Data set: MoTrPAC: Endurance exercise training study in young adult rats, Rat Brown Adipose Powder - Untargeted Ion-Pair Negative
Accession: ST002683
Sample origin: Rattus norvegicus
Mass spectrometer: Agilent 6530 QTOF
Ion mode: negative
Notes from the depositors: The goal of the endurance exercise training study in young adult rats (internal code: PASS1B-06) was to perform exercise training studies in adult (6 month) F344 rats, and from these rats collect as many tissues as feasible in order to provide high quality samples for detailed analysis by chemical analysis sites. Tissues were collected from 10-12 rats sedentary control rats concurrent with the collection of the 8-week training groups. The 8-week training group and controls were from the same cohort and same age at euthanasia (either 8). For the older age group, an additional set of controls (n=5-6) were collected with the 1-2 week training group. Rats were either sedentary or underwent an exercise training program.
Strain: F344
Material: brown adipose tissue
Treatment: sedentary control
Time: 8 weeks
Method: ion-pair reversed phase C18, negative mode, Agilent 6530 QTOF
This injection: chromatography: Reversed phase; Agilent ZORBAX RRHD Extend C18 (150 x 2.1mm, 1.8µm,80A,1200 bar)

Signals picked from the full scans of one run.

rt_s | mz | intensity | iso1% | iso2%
849 | 1058.993 | 3.7e3 | - | -
849 | 1044.993 | 3.2e3 | - | -
849 | 1022.995 | 3.0e3 | - | -
849 | 1017.001 | 3.0e3 | - | -
849 | 1014.992 | 2.7e3 | - | -
849 | 988.996 | 2.5e3 | 81 | -
850 | 486.855 | 1.3e4 | - | -
850 | 1166.997 | 3.6e3 | - | -
850 | 1112.997 | 3.5e3 | - | -
850 | 1132.997 | 3.3e3 | - | -
850 | 1066.994 | 3.1e3 | - | -
850 | 1159.001 | 3.1e3 | - | -
850 | 1002.991 | 2.9e3 | - | -
850 | 1024.991 | 2.9e3 | 97 | -
850 | 1018.994 | 2.8e3 | - | -
850 | 994.982 | 2.6e3 | - | -
851 | 996.694 | 1.1e4 | - | -
851 | 1037.987 | 5.2e3 | 68 | -
851 | 1124.995 | 4.4e3 | - | -
851 | 1128.999 | 4.1e3 | - | -
851 | 1116.996 | 3.8e3 | - | -
851 | 1185.001 | 3.5e3 | - | -
851 | 1154.999 | 3.2e3 | - | -
851 | 926.984 | 2.6e3 | - | -
852 | 741.775 | 1.3e4 | - | -
852 | 826.749 | 1.3e4 | - | -
852 | 1166.642 | 8.0e3 | - | -
852 | 1037.976 | 5.7e3 | 63 | -
852 | 1122.975 | 4.8e3 | - | -
852 | 1170.999 | 4.2e3 | 75 | -
852 | 1090.994 | 3.9e3 | - | -
852 | 1088.993 | 3.8e3 | - | -
852 | 1084.996 | 3.7e3 | - | -
852 | 1110.999 | 3.7e3 | - | -
852 | 1181.002 | 3.6e3 | - | -
852 | 1072.995 | 3.6e3 | - | -
852 | 1056.992 | 3.6e3 | - | -
852 | 1098.998 | 3.5e3 | - | -
852 | 1070.995 | 3.4e3 | - | -
852 | 1068.994 | 3.4e3 | - | -
852 | 1142.997 | 3.4e3 | - | -
852 | 1140.997 | 3.2e3 | - | -
852 | 1032.991 | 3.1e3 | - | -
852 | 1010.990 | 2.7e3 | - | -
852 | 1016.250 | 2.7e3 | 36 | -
852 | 978.987 | 2.6e3 | - | -
852 | 990.993 | 2.5e3 | - | -
853 | 501.276 | 1.5e4 | 30 | -
853 | 553.275 | 7.3e3 | 42 | 17
853 | 564.269 | 4.6e3 | - | -
853 | 1196.999 | 4.2e3 | - | -
853 | 1149.001 | 3.9e3 | - | -
853 | 1078.995 | 3.9e3 | - | -
853 | 1164.999 | 3.8e3 | - | -
853 | 1120.999 | 3.6e3 | - | -
853 | 1138.997 | 3.6e3 | - | -
853 | 1151.001 | 3.6e3 | - | -
853 | 1106.997 | 3.5e3 | - | -
853 | 1135.000 | 3.5e3 | - | -
853 | 1187.001 | 3.4e3 | - | -
853 | 1096.997 | 3.4e3 | - | -
853 | 1054.997 | 3.4e3 | - | -
853 | 1131.001 | 3.3e3 | 103 | -
853 | 1086.996 | 3.2e3 | - | -
853 | 1018.003 | 3.2e3 | - | -
853 | 1028.992 | 2.8e3 | - | -
853 | 694.925 | 2.6e3 | - | -
853 | 141.012 | 2.5e3 | - | -
854 | 316.907 | 6.8e3 | - | -
854 | 283.124 | 4.1e3 | - | -
854 | 1169.001 | 4.1e3 | - | -
854 | 1114.997 | 3.5e3 | - | -
854 | 1118.998 | 3.3e3 | - | -
854 | 1046.996 | 3.3e3 | - | -
854 | 1080.988 | 3.3e3 | 100 | 102
854 | 1000.002 | 3.1e3 | - | -
854 | 1020.991 | 3.1e3 | - | -
854 | 1034.994 | 3.1e3 | - | -
854 | 1114.010 | 3.0e3 | - | -
854 | 1076.995 | 2.9e3 | - | -
854 | 988.988 | 2.7e3 | - | -
855 | 1182.998 | 4.1e3 | - | -
855 | 1172.998 | 4.0e3 | 78 | -
855 | 1189.001 | 3.9e3 | - | -
855 | 1144.998 | 3.8e3 | - | -
855 | 1064.992 | 3.6e3 | - | -
855 | 1082.002 | 3.5e3 | 95 | -
855 | 1088.003 | 3.5e3 | - | -
855 | 1092.997 | 3.4e3 | - | -
855 | 1108.991 | 3.3e3 | - | -
855 | 1126.007 | 3.1e3 | 111 | -
855 | 998.991 | 3.0e3 | - | -
855 | 964.986 | 2.7e3 | - | -
855 | 992.988 | 2.7e3 | - | -
855 | 946.989 | 2.6e3 | - | -
855 | 415.334 | 2.5e3 | - | -
856 | 231.933 | 6.3e3 | - | -
856 | 1153.001 | 4.0e3 | - | -
856 | 1136.997 | 3.8e3 | - | -
856 | 1150.013 | 3.6e3 | - | -
856 | 1177.000 | 3.5e3 | - | -
856 | 1102.997 | 3.4e3 | 99 | 99
856 | 1044.010 | 3.3e3 | - | -
856 | 981.990 | 3.2e3 | - | -
856 | 1062.994 | 3.2e3 | - | -
856 | 1012.003 | 3.1e3 | - | -
856 | 1030.999 | 3.1e3 | 97 | -
856 | 954.001 | 3.0e3 | - | -
856 | 1012.989 | 2.9e3 | - | -
856 | 976.985 | 2.9e3 | - | -
856 | 985.998 | 2.7e3 | 94 | -
856 | 856.125 | 2.5e3 | - | -
856 | 967.996 | 2.5e3 | - | -
856 | 115.916 | 2.5e3 | - | -
856 | 485.258 | 2.5e3 | - | -
857 | 494.254 | 1.2e4 | 22 | -
857 | 434.269 | 5.8e3 | - | -
857 | 572.287 | 5.2e3 | 55 | -
857 | 295.215 | 4.7e3 | 28 | -
857 | 484.256 | 4.3e3 | - | -
857 | 516.232 | 4.2e3 | - | -
857 | 686.179 | 4.1e3 | - | -
857 | 1196.012 | 4.0e3 | - | -
857 | 771.151 | 3.8e3 | - | -
857 | 1157.003 | 3.8e3 | - | -
857 | 1068.007 | 3.6e3 | - | -
857 | 1118.007 | 3.5e3 | - | -
857 | 1009.999 | 3.5e3 | - | -
857 | 1156.016 | 3.4e3 | - | -
857 | 225.176 | 3.4e3 | - | -
857 | 1100.007 | 3.3e3 | - | -
857 | 1034.002 | 3.3e3 | - | -
857 | 1112.010 | 3.2e3 | - | -
857 | 1052.994 | 3.1e3 | - | -
857 | 1004.990 | 3.0e3 | - | -
857 | 494.305 | 3.0e3 | - | -
857 | 1016.001 | 3.0e3 | - | -
857 | 1050.998 | 2.9e3 | - | -
857 | 951.994 | 2.7e3 | - | -
857 | 957.998 | 2.7e3 | 83 | 95
857 | 992.257 | 2.6e3 | - | -
858 | 1130.008 | 3.8e3 | - | -
858 | 1166.012 | 3.8e3 | - | -
858 | 1188.012 | 3.7e3 | - | -
858 | 1170.010 | 3.6e3 | - | -
858 | 1146.994 | 3.6e3 | - | -
858 | 1054.005 | 3.5e3 | - | -
858 | 1124.002 | 3.5e3 | - | -
858 | 1152.010 | 3.4e3 | - | -
858 | 993.999 | 3.4e3 | - | -
858 | 1074.995 | 3.3e3 | - | -
858 | 1128.006 | 3.3e3 | - | -
858 | 1008.000 | 3.3e3 | - | -
858 | 1092.007 | 3.2e3 | - | -
858 | 975.995 | 3.2e3 | - | -
858 | 1026.994 | 3.1e3 | 104 | -
858 | 1042.995 | 3.0e3 | - | -
858 | 977.995 | 3.0e3 | - | -
858 | 927.994 | 2.7e3 | - | -
859 | 130.939 | 9.4e3 | - | -
859 | 1138.011 | 3.4e3 | - | -
859 | 1058.002 | 3.3e3 | - | -
859 | 1098.006 | 3.1e3 | - | -
860 | 266.201 | 4.8e3 | - | -
860 | 1134.007 | 3.6e3 | - | -
860 | 1162.009 | 3.6e3 | - | -
860 | 1070.004 | 3.4e3 | - | -
860 | 1144.012 | 3.4e3 | - | -
860 | 1072.005 | 3.3e3 | - | -
860 | 329.193 | 3.3e3 | - | -
860 | 1146.009 | 3.3e3 | - | -
860 | 1078.004 | 3.3e3 | - | -
860 | 991.998 | 3.3e3 | - | -
860 | 1080.005 | 3.3e3 | - | -
860 | 1003.995 | 3.1e3 | - | -
860 | 997.998 | 2.9e3 | - | -
860 | 911.989 | 2.9e3 | - | -
860 | 1048.999 | 2.6e3 | - | -
861 | 1056.004 | 3.8e3 | - | -
861 | 1042.002 | 3.5e3 | - | -
861 | 1024.000 | 3.4e3 | - | -
861 | 972.233 | 3.4e3 | - | -
861 | 1030.002 | 3.4e3 | - | -
861 | 1192.011 | 3.3e3 | - | -
861 | 1031.998 | 3.1e3 | - | -
861 | 1036.003 | 3.1e3 | - | -
861 | 1016.991 | 2.6e3 | - | -
862 | 744.924 | 4.4e3 | - | -
862 | 328.185 | 3.7e3 | - | -
862 | 1022.001 | 3.5e3 | - | -
862 | 1142.007 | 3.4e3 | - | -
862 | 1122.008 | 3.4e3 | - | -
862 | 1001.999 | 3.4e3 | - | -
862 | 969.997 | 3.3e3 | - | -
862 | 1136.009 | 3.2e3 | - | -
862 | 1076.006 | 3.2e3 | - | -
862 | 1005.999 | 2.9e3 | - | -
862 | 965.998 | 2.7e3 | 86 | -
862 | 586.313 | 2.7e3 | - | -
863 | 350.112 | 6.5e3 | - | -
863 | 520.058 | 3.7e3 | - | -
863 | 1106.006 | 3.6e3 | - | -
863 | 1158.009 | 3.5e3 | - | -
863 | 1052.003 | 3.5e3 | - | -
863 | 774.982 | 3.4e3 | - | -
863 | 990.001 | 3.4e3 | - | -
863 | 1120.007 | 3.4e3 | - | -
863 | 307.146 | 3.3e3 | - | -
863 | 1180.011 | 3.3e3 | - | -
863 | 1084.003 | 3.3e3 | - | -
863 | 1182.011 | 3.3e3 | - | -
863 | 1096.007 | 3.1e3 | - | -
863 | 1006.993 | 3.0e3 | - | -
863 | 690.008 | 2.9e3 | - | -
864 | 567.295 | 7.3e3 | - | -
864 | 440.142 | 4.7e3 | - | -
864 | 397.123 | 3.6e3 | - | -
864 | 1168.013 | 3.6e3 | - | -
864 | 1116.006 | 3.5e3 | - | -
864 | 1130.018 | 3.5e3 | - | -
864 | 1086.008 | 3.5e3 | - | -
864 | 435.085 | 3.5e3 | - | -
864 | 1148.011 | 3.5e3 | - | -
864 | 1060.002 | 3.3e3 | - | -
864 | 1090.007 | 3.3e3 | - | -
864 | 995.991 | 3.0e3 | - | -
864 | 1046.002 | 3.0e3 | - | -
864 | 971.998 | 2.8e3 | - | -
864 | 931.993 | 2.5e3 | 79 | 98
865 | 309.142 | 5.8e3 | 22 | -
865 | 638.042 | 5.0e3 | - | -
865 | 379.142 | 4.4e3 | - | -
865 | 1040.001 | 3.8e3 | - | -
865 | 1108.008 | 3.7e3 | - | -
865 | 1194.013 | 3.5e3 | - | -
865 | 1160.011 | 3.4e3 | - | -
865 | 1043.998 | 3.2e3 | - | -
865 | 1081.002 | 3.1e3 | - | -
865 | 1190.013 | 3.1e3 | - | -
865 | 1074.006 | 3.0e3 | - | -
865 | 1050.008 | 2.9e3 | - | -
865 | 961.997 | 2.7e3 | 67 | 94
865 | 384.115 | 2.7e3 | - | -
865 | 973.996 | 2.7e3 | - | -
865 | 429.284 | 2.5e3 | - | -
866 | 806.987 | 1.2e4 | 26 | 16
866 | 948.239 | 5.8e3 | 45 | -
866 | 494.315 | 3.8e3 | - | -
866 | 1066.004 | 3.6e3 | - | -
866 | 1164.015 | 3.4e3 | - | -
866 | 1048.004 | 3.3e3 | - | -
866 | 1025.997 | 2.9e3 | - | -
866 | 977.981 | 2.7e3 | - | -
867 | 891.964 | 9.6e3 | 29 | -
867 | 520.268 | 7.6e3 | - | -
867 | 389.293 | 6.4e3 | - | -
867 | 1061.914 | 6.1e3 | - | -
867 | 957.168 | 5.6e3 | 39 | 28
867 | 1042.141 | 5.0e3 | 48 | 28
867 | 1140.006 | 3.9e3 | - | -
867 | 1198.010 | 3.5e3 | - | -
867 | 1110.008 | 3.4e3 | - | -
867 | 1154.011 | 3.3e3 | - | -
867 | 1186.013 | 3.1e3 | - | -
867 | 1062.010 | 3.0e3 | - | -
867 | 365.219 | 2.9e3 | - | -
867 | 251.191 | 2.7e3 | - | -
867 | 648.311 | 2.7e3 | - | -
868 | 722.013 | 1.4e4 | 29 | -
868 | 787.220 | 8.0e3 | 35 | 21
868 | 503.362 | 7.5e3 | 43 | -
868 | 617.271 | 6.9e3 | 46 | 33
868 | 872.194 | 6.6e3 | 46 | 18
868 | 702.246 | 6.6e3 | 41 | -
868 | 595.290 | 4.7e3 | 38 | -
868 | 1127.113 | 4.6e3 | - | -
868 | 1184.011 | 3.4e3 | - | -
868 | 1063.999 | 3.2e3 | - | -
868 | 1178.013 | 3.1e3 | - | -
868 | 1020.004 | 2.9e3 | - | -
868 | 354.212 | 2.7e3 | - | -
869 | 976.943 | 8.2e3 | - | -
869 | 1146.885 | 5.2e3 | 29 | -
869 | 1102.004 | 3.5e3 | - | -
869 | 1094.011 | 3.3e3 | - | -
869 | 987.995 | 3.0e3 | - | -
869 | 955.997 | 2.5e3 | - | -
870 | 472.320 | 4.2e3 | - | -
870 | 494.277 | 3.6e3 | - | -
870 | 794.923 | 3.5e3 | - | -
871 | 243.187 | 2.6e3 | - | -
872 | 489.348 | 4.1e3 | - | -
872 | 291.185 | 4.0e3 | - | -
872 | 1013.991 | 2.7e3 | - | -
873 | 388.231 | 6.4e3 | - | -
873 | 1044.291 | 4.9e3 | 68 | -
873 | 1161.997 | 3.0e3 | - | -
873 | 1088.983 | 2.5e3 | - | -
874 | 611.358 | 6.8e3 | 42 | -
874 | 283.251 | 3.1e3 | - | -
874 | 529.268 | 3.0e3 | - | -
874 | 1175.998 | 2.8e3 | - | -
874 | 1090.003 | 2.8e3 | - | -
875 | 683.237 | 5.4e3 | - | -
875 | 1075.956 | 4.1e3 | - | -
875 | 974.257 | 4.0e3 | 42 | -
875 | 529.314 | 2.6e3 | - | -
875 | 663.271 | 2.5e3 | - | -
876 | 1160.913 | 2.9e3 | - | -
876 | 1198.019 | 2.8e3 | - | -
877 | 518.254 | 1.1e4 | 27 | -
877 | 505.329 | 8.7e3 | 25 | -
877 | 688.204 | 4.2e3 | - | -
877 | 494.284 | 3.9e3 | - | -
877 | 280.153 | 3.8e3 | - | -
877 | 773.180 | 3.4e3 | - | -
877 | 527.308 | 3.0e3 | - | -
877 | 483.110 | 2.9e3 | - | -
877 | 858.153 | 2.7e3 | - | -
877 | 822.010 | 2.6e3 | 57 | -
877 | 430.303 | 2.6e3 | - | -
878 | 745.445 | 1.4e4 | 37 | 18
878 | 227.195 | 1.2e4 | 19 | -
878 | 279.155 | 1.0e4 | - | -
878 | 905.984 | 8.9e3 | 33 | 21
878 | 808.569 | 8.3e3 | - | -
878 | 767.427 | 6.8e3 | 36 | -
878 | 990.965 | 5.9e3 | 45 | -
878 | 389.299 | 4.9e3 | - | -
878 | 1070.183 | 4.8e3 | - | -
878 | 844.923 | 4.2e3 | - | -
878 | 901.232 | 3.9e3 | 50 | -
878 | 754.498 | 3.6e3 | - | -
878 | 937.378 | 3.3e3 | 46 | -
878 | 433.281 | 3.1e3 | - | -
878 | 852.401 | 2.7e3 | - | -
879 | 557.413 | 9.4e3 | - | -
879 | 825.533 | 2.9e3 | 55 | -
879 | 231.937 | 2.9e3 | - | -
879 | 570.307 | 2.8e3 | - | -
879 | 554.438 | 2.7e3 | - | -
880 | 821.011 | 1.0e4 | - | -
880 | 323.160 | 5.4e3 | 30 | -
880 | 546.287 | 3.4e3 | - | -
880 | 569.261 | 2.9e3 | - | -
881 | 353.192 | 1.4e4 | - | -
881 | 730.284 | 1.2e4 | 41 | -
881 | 815.259 | 1.2e4 | 43 | -
881 | 595.275 | 1.2e4 | - | -
881 | 809.577 | 5.9e3 | 49 | -
881 | 652.063 | 4.3e3 | 54 | -
881 | 568.086 | 2.7e3 | - | -
881 | 1071.188 | 2.6e3 | 59 | -
881 | 752.476 | 2.6e3 | - | -
881 | 1020.307 | 2.5e3 | - | -
882 | 736.036 | 1.3e4 | 31 | -
882 | 393.161 | 1.0e4 | - | -
882 | 624.331 | 8.9e3 | 33 | -
882 | 985.210 | 8.0e3 | 40 | -
882 | 314.162 | 7.4e3 | - | -
882 | 824.532 | 6.3e3 | - | -
882 | 603.294 | 6.0e3 | - | -
882 | 1000.282 | 5.7e3 | 43 | -
882 | 979.457 | 2.9e3 | 60 | -
882 | 1064.433 | 2.8e3 | 65 | -
882 | 680.250 | 2.6e3 | - | -
882 | 360.214 | 2.6e3 | - | -
886 | 959.198 | 9.9e3 | 31 | -
886 | 701.292 | 8.6e3 | - | -
886 | 1044.177 | 7.2e3 | - | -
886 | 568.356 | 6.3e3 | - | -
886 | 1129.152 | 6.0e3 | 35 | -
886 | 579.307 | 5.0e3 | - | -
886 | 485.281 | 3.0e3 | - | -
887 | 568.270 | 1.3e4 | 32 | -
887 | 130.945 | 7.2e3 | - | -
887 | 714.240 | 6.0e3 | - | -
887 | 656.832 | 4.4e3 | - | -
887 | 298.157 | 4.4e3 | - | -
887 | 489.366 | 3.7e3 | 45 | -
887 | 741.811 | 3.6e3 | - | -
887 | 653.245 | 3.6e3 | - | -
887 | 894.947 | 3.3e3 | - | -
887 | 456.335 | 3.2e3 | - | -
887 | 495.300 | 2.5e3 | - | -
888 | 680.267 | 1.1e4 | 27 | -
888 | 253.217 | 9.6e3 | - | -
888 | 640.255 | 6.1e3 | - | -
888 | 486.877 | 5.9e3 | - | -
888 | 571.854 | 5.0e3 | - | -
888 | 765.245 | 4.3e3 | - | -
888 | 799.219 | 3.8e3 | - | -
888 | 434.237 | 3.7e3 | - | -
888 | 459.309 | 3.1e3 | - | -
888 | 570.333 | 3.0e3 | - | -
888 | 826.787 | 2.8e3 | - | -
889 | 557.428 | 6.4e3 | 31 | -
889 | 629.247 | 5.7e3 | - | -
889 | 561.357 | 4.6e3 | - | -
889 | 785.499 | 3.4e3 | - | -
